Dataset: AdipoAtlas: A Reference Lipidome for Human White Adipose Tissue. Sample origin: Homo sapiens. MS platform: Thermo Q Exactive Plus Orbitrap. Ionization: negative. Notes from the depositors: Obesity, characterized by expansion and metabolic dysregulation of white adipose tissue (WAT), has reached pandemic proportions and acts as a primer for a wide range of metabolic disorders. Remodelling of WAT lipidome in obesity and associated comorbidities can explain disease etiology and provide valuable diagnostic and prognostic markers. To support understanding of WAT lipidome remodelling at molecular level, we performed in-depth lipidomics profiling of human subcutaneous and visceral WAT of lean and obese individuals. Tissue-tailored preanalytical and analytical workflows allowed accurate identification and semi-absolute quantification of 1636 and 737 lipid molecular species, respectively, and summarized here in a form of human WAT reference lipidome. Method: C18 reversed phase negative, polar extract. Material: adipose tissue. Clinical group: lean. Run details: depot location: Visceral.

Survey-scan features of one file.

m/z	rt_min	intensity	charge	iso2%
397.226	4.32	2.1e5	1	-
326.188	4.33	1.4e5	-	-
339.218	4.37	8.2e4	1	-
132.868	4.39	1.1e6	-	-
234.150	4.40	3.6e4	-	-
326.188	4.42	2.8e5	1	-
393.172	4.42	1.6e5	-	-
168.836	4.43	4.2e4	-	-
394.175	4.45	3.7e4	-	-
132.868	4.46	1.1e6	-	-
441.253	4.46	1.1e5	-	-
461.159	4.46	6.4e4	1	-
327.180	4.46	6.3e4	1	-
170.833	4.46	5.6e4	-	-
356.924	4.48	3.3e4	-	-
326.188	4.56	1.6e5	-	-
356.924	4.57	3.7e4	-	-
206.973	4.58	7.7e5	-	-
485.279	4.58	5.6e4	-	-
361.167	4.59	1.5e5	-	-
288.937	4.59	8.4e4	-	-
429.154	4.59	4.2e4	-	-
378.157	4.59	3.5e4	-	-
132.868	4.62	1.2e6	-	-
538.315	4.64	9.2e4	1	-
592.837	4.66	3.7e4	-	-
288.937	4.68	8.2e4	-	-
356.924	4.68	3.5e4	-	-
132.868	4.75	1.0e6	-	-
288.937	4.75	7.9e4	-	-
256.955	4.80	1.6e5	-	-
132.868	4.81	1.2e6	-	-
172.958	4.81	4.9e4	-	-
357.207	4.85	2.6e5	1	-
371.223	4.85	4.1e4	1	-
666.060	4.87	4.9e4	1	-
423.140	4.87	5.3e4	-	-
288.937	4.89	8.7e4	-	-
242.943	4.90	8.5e5	-	-
289.181	4.90	4.3e4	1	-
